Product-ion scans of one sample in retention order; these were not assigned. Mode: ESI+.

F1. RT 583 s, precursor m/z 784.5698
#         mz        I(rel)
1         767.5756  46
2         767.5432  23
3         767.5119  23
4         767.4747  35
5         766.5809  69
6         749.5955  92
7         749.5404  57
8         749.5249  46
9         731.5487  45
10        721.5917  51
11        713.4926  89
12        705.5655  100
13        667.5939  22
14        549.3921  20
15        493.4168  19
16        469.3983  18
17        445.2888  26
18        423.3501  34
19        187.1529  23
20        175.1522  22
21        137.0889  20
22        121.0953  18

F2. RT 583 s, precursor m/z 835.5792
#         mz        I(rel)
1         800.6430  12
2         800.5790  100
3         740.5652  24
4         647.4807  11
5         575.4539  53
6         325.2777  32
7         211.1320  13

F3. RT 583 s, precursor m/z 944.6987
#         mz        I(rel)
1         944.7081  100
2         909.6505  14
3         891.6671  10
4         579.4827  10
5         299.2186  3
6         157.1221  5
7         80.0486   2

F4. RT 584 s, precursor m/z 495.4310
#         mz        I(rel)
1         478.4660  71
2         416.3849  100
3         374.3341  95
4         332.2872  89
5         135.1249  13
6         109.0991  17
7         80.0498   51
8         69.0695   5

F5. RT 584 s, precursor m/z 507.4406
#         mz        I(rel)
1         507.4449  100
2         195.0413  37
3         161.1338  34
4         111.1155  19
5         108.0894  9
6         105.0718  46
7         95.0885   48
8         91.0525   13
9         81.0715   52
10        71.0896   15

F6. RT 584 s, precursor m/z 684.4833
#         mz        I(rel)
1         684.4848  21
2         667.6238  10
3         666.6431  17
4         666.5988  100
5         666.4783  22
6         648.6467  77
7         648.6081  17
8         648.5517  24
9         646.6399  30
10        625.4225  9
11        625.3920  20
12        430.0956  6
13        429.0929  10
14        401.3501  31
15        385.3256  38
16        384.3230  17
17        382.3701  20
18        365.3543  5
19        281.0517  9
20        207.0354  5
21        105.0699  26
22        60.0849   7

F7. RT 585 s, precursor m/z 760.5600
#         mz        I(rel)
1         742.5757  1
2         742.5293  3
3         707.5990  4
4         707.5309  1
5         707.5018  1
6         704.6415  9
7         704.6105  4
8         701.6174  43
9         688.5207  1
10        683.5931  23
11        681.5510  1
12        665.5940  100
13        563.4678  3
14        401.3551  32
15        384.3267  37
16        367.3024  1
17        355.2977  2
18        337.2892  1
19        232.1760  1
20        215.1750  2
21        105.0687  2

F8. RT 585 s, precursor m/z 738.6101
#         mz        I(rel)
1         738.6152  100
2         720.6297  23
3         703.6055  10
4         703.5393  9
5         679.6435  6
6         679.5369  69
7         679.5073  8
8         651.5143  6
9         580.4905  24
10        566.4567  16
11        566.4386  6
12        559.4247  7
13        548.4459  11
14        467.4042  5
15        467.3759  12
16        449.3730  30
17        421.3795  52
18        231.1729  38
19        217.1943  6
20        213.1611  8
21        125.0685  6
22        86.0982   20

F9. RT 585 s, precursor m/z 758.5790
#         mz        I(rel)
1         758.5873  25
2         740.6961  6
3         740.6230  5
4         705.5732  6
5         705.5300  4
6         679.5356  100
7         677.5077  7
8         651.5293  7
9         580.4756  19
10        566.4600  16
11        467.3754  19
12        466.3991  7
13        449.3729  26
14        421.3810  16
15        421.3651  9
16        413.2638  4
17        393.3614  4
18        384.3336  5
19        231.1722  25
20        185.1671  5
21        86.0978   10
22        80.0511   10

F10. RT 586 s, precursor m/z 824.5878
#         mz        I(rel)
1         824.5885  43
2         807.5841  3
3         807.5317  3
4         789.6425  3
5         789.5524  100
6         789.5073  4
7         771.5419  20
8         753.5659  6
9         739.5960  4
10        564.5387  4
11        509.3532  3
12        499.3426  3
13        491.3204  6
14        487.4195  4
15        486.3489  3
16        447.3085  5
17        414.3642  3
18        411.2739  3
19        343.2336  2
20        307.2227  5
21        225.1861  3
22        207.1737  2

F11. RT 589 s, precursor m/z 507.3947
#         mz        I(rel)
1         489.4217  10
2         381.3008  4
3         381.2831  12
4         339.2514  5
5         304.2637  100
6         262.2192  72
7         220.1711  84
8         196.0430  8
9         195.0457  10
10        195.0368  4
11        121.1048  8
12        116.9695  7
13        107.0866  4
14        97.0674   7
15        95.0879   6
16        94.0680   7
17        93.0740   7
18        83.0871   7
19        81.0735   8
20        79.0568   5
21        69.0716   6
22        67.0560   8

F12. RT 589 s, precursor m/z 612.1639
#         mz        I(rel)
1         595.1372  10
2         594.5430  12
3         371.0998  32
4         357.0661  14
5         355.0723  85
6         341.2867  5
7         305.2507  3
8         301.1417  6
9         297.0982  7
10        297.0822  38
11        281.0522  100
12        279.2349  4
13        277.2122  7
14        267.0035  18
15        223.1358  5
16        223.0637  32
17        220.1701  4
18        207.0349  25
19        163.0761  9
20        121.0670  4
21        107.0490  4
22        73.0480   6

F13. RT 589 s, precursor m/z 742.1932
#         mz        I(rel)
1         724.6124  12
2         724.5402  12
3         707.6324  15
4         707.5704  12
5         706.5939  12
6         689.6068  30
7         629.4617  9
8         504.1027  24
9         431.3841  98
10        430.4087  12
11        430.3768  100
12        430.0926  9
13        429.3778  46
14        413.3627  7
15        413.3337  15
16        412.3582  7
17        281.0555  47
18        271.2085  6
19        222.0832  5
20        207.0292  11
21        179.1426  6
22        147.0656  10

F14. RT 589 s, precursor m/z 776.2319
#         mz        I(rel)
1         776.2278  23
2         741.2114  4
3         741.1833  9
4         519.1493  4
5         519.1307  4
6         503.1083  28
7         445.1193  36
8         429.0887  47
9         415.0313  4
10        389.1210  3
11        371.1021  73
12        356.0644  4
13        355.0725  100
14        341.0188  37
15        297.0817  12
16        281.0526  42
17        266.9996  24
18        223.0636  15
19        221.0879  4
20        207.0336  7
21        147.0665  4
22        73.0490   6

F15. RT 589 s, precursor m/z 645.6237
#         mz        I(rel)
1         627.4689  3
2         609.4250  6
3         591.4818  3
4         381.3720  3
5         347.1762  2
6         334.3077  100
7         177.0522  2

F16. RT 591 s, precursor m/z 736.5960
#         mz        I(rel)
1         720.5484  8
2         719.5654  100
3         719.5266  21
4         715.5330  35
5         715.5048  5
6         701.5284  7
7         691.5663  14
8         606.4854  20
9         602.4570  8
10        602.4298  8
11        493.3921  11
12        489.3586  13
13        475.3901  33
14        465.3310  5
15        447.3947  14
16        425.3384  6
17        358.2603  7
18        312.3185  6
19        245.1874  48
20        227.1759  8
21        199.1753  7
22        86.0972   18

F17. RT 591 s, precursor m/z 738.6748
#         mz        I(rel)
1         721.5671  8
2         720.5985  6
3         702.5674  5
4         693.5502  100
5         685.5366  5
6         675.5338  5
7         665.5661  11
8         580.4710  32
9         562.4476  5
10        552.4824  4
11        467.3860  19
12        466.4086  5
13        449.3735  45
14        427.3579  96
15        427.2955  7
16        421.3815  19
17        358.2712  10
18        312.3275  47
19        245.1874  61
20        199.1849  6
21        154.1656  5
22        86.0987   17

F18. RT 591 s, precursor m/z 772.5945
#         mz        I(rel)
1         755.5756  10
2         737.5120  3
3         693.5510  100
4         675.5562  4
5         665.5737  3
6         665.5391  7
7         580.5027  3
8         580.4730  9
9         552.4667  3
10        467.4020  4
11        467.3738  5
12        449.3718  28
13        427.3599  3
14        421.3777  5
15        358.2705  10
16        313.2435  4
17        245.1871  34
18        227.1847  4
19        200.1652  3
20        199.1810  7
21        86.0989   13
22        80.0516   7

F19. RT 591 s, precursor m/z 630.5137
#         mz        I(rel)
1         630.5182  100
2         613.4815  21
3         613.4371  21
4         612.5643  10
5         612.5490  39
6         595.4930  10
7         595.4662  10
8         412.3683  9
9         339.2195  4
10        312.3268  41
11        221.1193  6
12        133.0838  5
13        109.1007  13
14        107.0474  4
15        83.0876   15
16        67.0562   2

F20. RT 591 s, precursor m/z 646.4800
#         mz        I(rel)
1         646.4846  51
2         646.4745  46
3         611.5013  27
4         611.4565  68
5         567.3610  17
6         548.4904  9
7         419.1939  15
8         335.3166  47
9         334.3214  20
10        334.3009  100
11        330.2707  7
12        311.2650  19
13        201.1667  5
14        135.1160  13
15        95.0916   11
16        91.0550   14
17        81.0720   7

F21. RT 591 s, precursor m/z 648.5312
#         mz        I(rel)
1         648.5242  89
2         630.4791  7
3         613.5038  13
4         613.4785  100
5         613.4098  20
6         603.4268  13
7         383.3965  11
8         338.3389  30
9         338.3179  7
10        336.2242  15
11        312.3300  90
12        311.2613  10
13        259.2152  9
14        245.1387  13
15        241.2182  4
16        241.2018  17
17        217.2019  4
18        145.1012  13
19        123.1176  3
20        107.0890  8
21        93.0688   5
22        83.0887   10

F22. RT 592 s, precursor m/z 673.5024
#         mz        I(rel)
1         673.5054  100
2         665.5505  5
3         665.4393  3
4         656.4399  9
5         655.6093  9
6         655.5912  9
7         655.5505  3
8         655.5272  6
9         647.6592  11
10        638.5649  3
11        637.5784  7
12        637.5687  9
13        619.5915  3
14        615.4971  1
15        383.3915  8
16        335.2386  3
17        175.1110  2
18        163.0763  1
19        133.1052  1
20        119.0844  2
21        81.0709   2
22        80.0529   1

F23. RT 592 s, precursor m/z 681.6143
#         mz        I(rel)
1         663.6393  31
2         645.6287  100
3         627.6261  1
4         381.3855  40
5         364.3579  11
6         100.1140  5

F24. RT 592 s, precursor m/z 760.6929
#         mz        I(rel)
1         760.6944  2
2         742.6717  3
3         725.5447  2
4         707.5606  3
5         702.6352  4
6         701.6183  51
7         683.6210  17
8         683.5864  6
9         666.5997  2
10        665.5974  100
11        665.4318  3
12        645.6738  2
13        645.6239  18
14        401.3528  27
15        386.3386  2
16        384.3257  29
17        381.3874  27
18        367.3008  2
19        364.3565  10
20        355.3005  3
21        334.3028  5
22        131.0842  2

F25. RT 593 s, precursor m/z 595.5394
#         mz        I(rel)
1         577.5503  42
2         577.4979  100
3         559.5081  25
4         423.3850  21
5         423.3477  64
6         314.3267  12
7         312.3219  98
8         297.2382  18
9         284.2932  9
10        283.0518  18
11        282.2735  23
12        281.0451  17
13        263.2092  6
14        155.1021  9
15        109.0991  14
16        95.0881   22
17        93.0724   10
18        83.0859   13
19        69.0734   9
20        67.0592   6
21        57.0717   10

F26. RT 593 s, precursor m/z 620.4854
#         mz        I(rel)
1         620.4818  77
2         602.5291  44
3         585.4957  61
4         585.4658  18
5         567.4692  17
6         486.3228  8
7         411.3584  11
8         411.3412  22
9         381.3518  21
10        339.3513  27
11        339.3344  20
12        338.3467  100
13        283.2871  49
14        282.2850  18
15        282.2729  18
16        189.1646  20
17        145.0981  22
18        119.0493  16
19        83.0909   20

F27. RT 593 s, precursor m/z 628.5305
#         mz        I(rel)
1         628.5253  91
2         611.5177  45
3         610.5865  45
4         610.5452  34
5         593.5486  100
6         593.4753  17
7         593.4506  11
8         575.4901  88
9         568.2686  11
10        407.3547  9
11        279.2390  23
12        266.2853  30
13        109.1034  43
14        105.0693  28
15        97.1056   9
16        60.0497   11

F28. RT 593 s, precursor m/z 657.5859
#         mz        I(rel)
1         657.5876  15
2         639.5886  100
3         639.5635  13
4         467.3708  3
5         401.3518  30
6         384.3274  47
7         375.3439  34
8         367.2935  7
9         358.3171  27
10        358.2977  18
11        355.3099  10
12        161.0938  3
13        147.1166  2
14        105.0703  7
15        95.0897   5
16        67.0598   6

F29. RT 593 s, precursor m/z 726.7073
#         mz        I(rel)
1         708.6177  5
2         708.5916  12
3         708.5582  8
4         691.5871  4
5         691.5483  7
6         690.5831  5
7         681.6915  5
8         681.6465  85
9         663.6741  3
10        663.6381  20
11        663.6068  4
12        648.6157  5
13        645.6281  100
14        627.6105  8
15        546.4711  6
16        415.3562  10
17        384.4085  4
18        381.3831  26
19        364.3693  5
20        312.3360  9
21        272.2626  4
22        105.0686  2

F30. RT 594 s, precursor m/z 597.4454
#         mz        I(rel)
1         597.4475  11
2         580.4810  3
3         579.5340  7
4         579.4605  5
5         579.4197  1
6         562.5015  3
7         562.4586  5
8         562.4319  4
9         544.5709  3
10        411.3611  100
11        409.3694  1
12        409.3558  5
13        409.3380  4
14        282.0459  3
15        163.0660  2
16        123.1206  1
17        122.0990  7
18        105.0741  1
19        95.0887   2
20        69.0761   1
21        67.0561   1

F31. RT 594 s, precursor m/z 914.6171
#         mz        I(rel)
1         914.6083  100
2         896.6028  5
3         861.5989  5
4         743.5468  5
5         513.3533  2
6         385.2572  4
7         267.1798  6
8         257.1790  17
9         239.1642  26
10        129.0909  6
11        111.0825  9
12        83.0873   3

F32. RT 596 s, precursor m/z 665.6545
#         mz        I(rel)
1         665.6457  43
2         648.6552  3
3         648.5851  2
4         647.6395  100
5         647.5215  6
6         631.5005  2
7         629.5693  3
8         536.4942  3
9         423.3673  3
10        401.3538  15
11        384.3288  32
12        383.3986  23
13        381.3847  25
14        367.2927  2
15        366.3781  4
16        366.3647  4
17        364.3612  5
18        355.2998  6
19        215.1821  2
20        177.1279  5
21        173.1313  2
22        100.1110  7

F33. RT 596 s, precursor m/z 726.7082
#         mz        I(rel)
1         709.6196  3
2         709.5677  6
3         708.6137  11
4         708.5740  8
5         691.5529  12
6         691.5142  5
7         690.6374  4
8         690.5836  4
9         681.6483  81
10        681.5651  14
11        665.6053  13
12        665.5731  13
13        663.6396  28
14        663.6086  5
15        645.6276  100
16        425.3547  3
17        401.3538  9
18        401.3333  3
19        384.3241  68
20        381.3850  27
21        355.3166  12
22        100.1141  4

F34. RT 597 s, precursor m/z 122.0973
#         mz        I(rel)
1         122.0977  100
2         120.0825  5
3         107.0737  16
4         106.0658  23
5         105.0675  1
6         94.0697   1
7         92.0518   3
8         91.0543   1
9         82.0681   1
10        81.0708   4
11        80.0503   3
12        79.0558   32
13        78.0440   1
14        78.0369   4
15        77.0401   26
16        66.0493   2
17        65.0408   3
18        55.0567   1
19        53.0412   6
20        51.0264   2
21        50.0183   1
22        41.0438   3

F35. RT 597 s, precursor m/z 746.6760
#         mz        I(rel)
1         746.6774  9
2         729.6320  2
3         702.6455  1
4         701.6166  47
5         693.6425  1
6         693.6198  1
7         683.6058  24
8         681.6389  1
9         666.5944  1
10        665.5969  100
11        645.6558  2
12        645.6203  5
13        401.3536  30
14        384.3270  36
15        381.3840  11
16        364.3537  2
17        355.3022  4

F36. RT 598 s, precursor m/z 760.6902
#         mz        I(rel)
1         760.6960  5
2         725.5797  3
3         725.5531  2
4         701.6247  45
5         689.5500  2
6         683.6117  20
7         666.6080  3
8         665.5953  100
9         665.5413  5
10        401.3530  28
11        384.3273  27
12        367.2938  1
13        355.3116  2
14        355.2929  2
15        187.1491  1
16        105.0686  1

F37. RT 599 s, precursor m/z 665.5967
#         mz        I(rel)
1         648.5308  6
2         647.6431  100
3         629.6215  2
4         536.4735  2
5         401.3575  23
6         384.3251  27
7         383.4006  36
8         381.3853  35
9         366.3685  5
10        364.3540  7
11        363.2447  1
12        355.2976  3
13        353.2864  1
14        173.1286  1
15        145.1003  1
16        117.1425  2
17        117.0691  2
18        105.0697  2
19        100.1131  11
20        81.0709   1

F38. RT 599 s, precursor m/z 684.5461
#         mz        I(rel)
1         667.6003  23
2         666.6433  21
3         666.5924  100
4         649.5865  9
5         648.6334  55
6         648.5823  11
7         648.5434  11
8         647.6582  11
9         647.6265  14
10        646.6177  13
11        631.4870  23
12        402.3551  16
13        401.3559  16
14        386.3366  7
15        385.3364  24
16        385.3160  15
17        384.3287  21
18        383.4000  14
19        383.2377  11
20        382.3853  10
21        341.0335  8
22        341.0055  10

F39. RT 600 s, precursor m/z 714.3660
#         mz        I(rel)
1         714.3623  42
2         707.6539  10
3         707.6202  42
4         707.5905  31
5         697.6432  46
6         696.6599  26
7         696.6266  100
8         696.5462  10
9         679.5707  9
10        679.3148  16
11        678.6597  28
12        678.6014  22
13        669.6377  14
14        660.5934  40
15        409.3521  11
16        403.3654  12
17        386.3399  14
18        282.2829  8
19        264.2670  16
20        177.0903  13
21        163.0779  30
22        133.0645  11

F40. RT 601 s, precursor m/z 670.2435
#         mz        I(rel)
1         635.5281  5
2         635.4871  9
3         634.5617  7
4         617.5295  7
5         617.5018  5
6         593.1500  12
7         445.1224  6
8         429.0838  10
9         415.0438  4
10        386.3359  5
11        371.1002  16
12        355.0703  100
13        341.0193  22
14        339.2886  5
15        297.0815  9
16        281.0532  19
17        266.9987  30
18        263.2363  4
19        221.0876  9
20        147.0714  4
21        95.0876   4
22        73.0500   6

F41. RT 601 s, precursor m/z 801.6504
#         mz        I(rel)
1         702.6315  9
2         702.5972  3
3         701.6308  4
4         684.6226  8
5         666.6062  19
6         666.5850  7
7         402.3538  11
8         401.3567  6
9         393.3159  100
10        268.1777  3

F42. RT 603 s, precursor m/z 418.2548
#         mz        I(rel)
1         401.2181  100
2         329.1701  4
3         311.1538  16
4         311.1339  8
5         273.1774  4
6         201.1117  100
7         183.0983  16
8         129.0550  43
9         111.0468  22
10        105.0702  16
11        103.0525  2
12        101.0600  21
13        91.0561   8
14        79.0560   10
15        55.0573   15
16        46.0685   43

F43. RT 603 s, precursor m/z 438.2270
#         mz        I(rel)
1         393.3126  39
2         353.1418  33
3         297.1498  7
4         268.1860  19
5         235.1130  24
6         181.0851  48
7         163.0775  83
8         147.0898  10
9         133.0659  100
10        121.0666  4
11        119.0503  19
12        107.0511  41
13        105.0688  53
14        95.0830   12
15        91.0564   66
16        89.0570   4

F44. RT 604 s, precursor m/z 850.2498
#         mz        I(rel)
1         850.2503  39
2         815.2491  5
3         815.2013  15
4         577.1318  7
5         519.1464  2
6         519.1282  2
7         503.1105  12
8         445.1206  37
9         429.0890  30
10        415.0342  4
11        371.1026  57
12        355.0709  100
13        341.0232  13
14        297.0854  13
15        281.0522  22
16        266.9997  15
17        223.0646  8
18        221.0849  3
19        207.0312  3
20        167.0567  2
21        147.0662  3
22        73.0488   2

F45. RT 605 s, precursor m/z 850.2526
#         mz        I(rel)
1         815.2531  2
2         815.2007  10
3         577.1201  4
4         519.1398  5
5         503.1024  7
6         445.1201  33
7         429.0874  32
8         415.0479  4
9         389.1134  3
10        384.3243  3
11        371.1010  59
12        355.0695  100
13        341.0186  23
14        339.0422  2
15        297.0833  6
16        281.0496  25
17        267.0002  10
18        223.0630  8
19        221.0861  4
20        207.0362  3
21        147.0666  4
22        73.0488   3

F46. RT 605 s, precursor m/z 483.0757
#         mz        I(rel)
1         447.4562  100
2         237.2189  91
3         200.0480  50
4         123.1235  13
5         111.1250  37
6         95.0947   35
7         95.0857   69
8         81.0718   21

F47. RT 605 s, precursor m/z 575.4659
#         mz        I(rel)
1         575.4651  100
2         557.4564  9
3         539.5358  14
4         293.2136  10
5         175.1439  3

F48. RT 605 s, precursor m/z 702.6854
#         mz        I(rel)
1         685.6127  5
2         684.6055  20
3         667.6102  21
4         666.5994  100
5         665.6019  1
6         657.5898  15
7         639.5805  47
8         403.3674  4
9         402.3572  28
10        401.3545  24
11        386.3401  7
12        385.3324  33
13        384.3278  31
14        375.3396  7
15        368.3064  2
16        367.3011  2
17        358.3125  16
18        356.3068  3
19        355.2994  3
20        131.0869  3
21        117.0709  2
22        105.0710  4

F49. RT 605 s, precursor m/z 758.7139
#         mz        I(rel)
1         758.7133  64
2         740.6063  60
3         723.5744  57
4         722.6515  14
5         722.5728  14
6         705.5887  14
7         705.5259  14
8         701.5968  19
9         695.6274  42
10        695.5883  14
11        665.6023  50
12        663.6075  21
13        641.5875  54
14        639.5630  22
15        411.3658  22
16        401.3509  41
17        396.3567  11
18        384.3333  64
19        384.3167  48
20        358.3113  91
21        213.1623  10
22        102.1298  100

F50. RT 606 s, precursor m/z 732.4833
#         mz        I(rel)
1         701.5930  5
2         697.6554  18
3         697.5677  34
4         687.6153  5
5         683.5952  5
6         669.6416  13
7         665.6287  8
8         665.5975  67
9         665.4960  5
10        657.5910  10
11        653.4465  100
12        597.4280  5
13        401.3503  29
14        385.3425  14
15        385.3162  6
16        384.3185  33
17        325.3117  5
18        161.1326  5
19        131.0880  5
20        117.0741  4
21        105.0727  29
22        80.0517   93

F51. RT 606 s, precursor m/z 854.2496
#         mz        I(rel)
1         854.2545  100
2         819.5609  31
3         819.2097  45
4         819.1736  29
5         740.5524  52
6         448.1063  23
7         445.2948  26
8         433.0815  64
9         431.0918  29
10        430.0719  23
11        375.1208  28
12        373.1033  53
13        372.0955  33
14        371.0916  21
15        358.0645  47
16        357.0728  76
17        356.0711  48
18        355.0768  21
19        343.0074  33
20        341.0165  23
21        283.0547  21
22        267.9999  19

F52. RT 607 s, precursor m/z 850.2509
#         mz        I(rel)
1         850.2544  28
2         815.2120  19
3         619.6167  20
4         503.1086  6
5         445.1177  27
6         429.1133  4
7         429.0842  21
8         381.3896  17
9         371.1010  46
10        364.3488  9
11        355.3706  14
12        355.0708  100
13        341.0163  30
14        338.3567  5
15        338.3385  3
16        297.0837  5
17        281.0517  16
18        267.0070  6
19        266.9936  4
20        223.0622  8
21        207.0341  5
22        100.1122  4

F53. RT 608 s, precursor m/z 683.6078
#         mz        I(rel)
1         683.6111  33
2         666.6013  2
3         665.5931  100
4         648.5462  1
5         647.6314  14
6         638.6240  3
7         620.6108  7
8         401.3521  39
9         384.3254  48
10        383.3913  2
11        382.3870  2
12        381.3850  2
13        367.2955  2
14        355.2986  5
15        353.2881  1
16        341.0208  1
17        145.1005  2
18        131.0852  2
19        117.0685  2
20        105.0700  3

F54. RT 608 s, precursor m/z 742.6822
#         mz        I(rel)
1         742.6831  11
2         725.5397  10
3         724.6498  5
4         724.5679  6
5         706.6420  4
6         705.5914  84
7         689.5468  3
8         684.6246  6
9         683.6047  44
10        665.6017  100
11        665.5425  4
12        647.6526  2
13        647.6318  6
14        461.3632  3
15        401.3534  26
16        384.3422  5
17        384.3254  23
18        384.2973  2
19        355.2953  3
20        215.1839  2
21        109.0997  3
22        74.1027   2

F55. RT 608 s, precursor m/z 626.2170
#         mz        I(rel)
1         608.5563  47
2         608.5284  22
3         591.5081  34
4         591.4774  36
5         590.5483  32
6         590.5314  14
7         585.3946  11
8         573.4844  71
9         445.1320  23
10        429.1053  18
11        371.1024  77
12        355.0753  100
13        341.0275  20
14        339.2978  22
15        313.2671  27
16        297.0803  15
17        281.0497  24
18        266.9957  21
19        223.0675  35
20        207.0297  20
21        135.1230  13
22        73.0495   11

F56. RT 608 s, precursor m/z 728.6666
#         mz        I(rel)
1         728.6772  8
2         710.6137  2
3         710.5809  6
4         693.5248  2
5         692.5952  1
6         683.6582  3
7         683.6084  34
8         675.5323  1
9         669.6127  2
10        666.5894  2
11        665.5974  100
12        647.6473  1
13        647.6271  2
14        447.3399  2
15        423.3688  2
16        401.3533  34
17        400.1042  2
18        384.3269  44
19        355.2987  4
20        215.1831  1
21        131.0853  2
22        117.0711  2

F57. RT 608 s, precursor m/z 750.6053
#         mz        I(rel)
1         733.6210  5
2         733.5849  100
3         732.6429  10
4         715.5609  7
5         705.5648  7
6         697.6093  10
7         665.6058  16
8         661.5599  16
9         561.5007  15
10        561.4715  6
11        503.4160  31
12        437.3012  8
13        403.3712  5
14        401.3681  35
15        384.3349  7
16        384.3204  34
17        231.1693  13
18        177.1685  7
19        163.0766  8
20        122.0999  6
21        97.1023   5
22        86.0951   10

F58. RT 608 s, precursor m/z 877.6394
#         mz        I(rel)
1         859.5930  24
2         683.6678  5
3         600.5258  10
4         381.3771  16
5         224.1452  12
6         195.0357  100
7         152.9873  19

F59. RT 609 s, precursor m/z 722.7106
#         mz        I(rel)
1         705.6423  9
2         705.5757  9
3         704.6121  10
4         704.5768  4
5         704.5390  10
6         687.6100  9
7         686.6140  7
8         669.6314  11
9         669.6064  23
10        663.6618  24
11        663.6299  71
12        659.5408  6
13        645.6512  23
14        645.6202  100
15        533.4844  24
16        397.3515  9
17        395.3750  4
18        385.3208  4
19        381.3810  53
20        364.3533  11
21        117.1423  5
22        100.1121  8

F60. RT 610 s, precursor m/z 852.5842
#         mz        I(rel)
1         852.5747  48
2         835.5347  19
3         799.5398  14
4         708.6086  100
5         456.4165  7
6         423.3683  7
7         381.3994  5
8         381.3770  35
9         312.3247  3
10        196.0371  18
11        195.0318  21
12        81.0681   3

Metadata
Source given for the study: unidentified soil organisms
Mass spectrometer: TripleTOF 5600
Study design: Untargeted metabolomics of soil samples was used to study how soil metabolites change under different nitrogen deposition conditions.
This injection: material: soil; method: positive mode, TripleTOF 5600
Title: Nitrogen deposition soil samples
Keywords: untargeted soil metabolomics
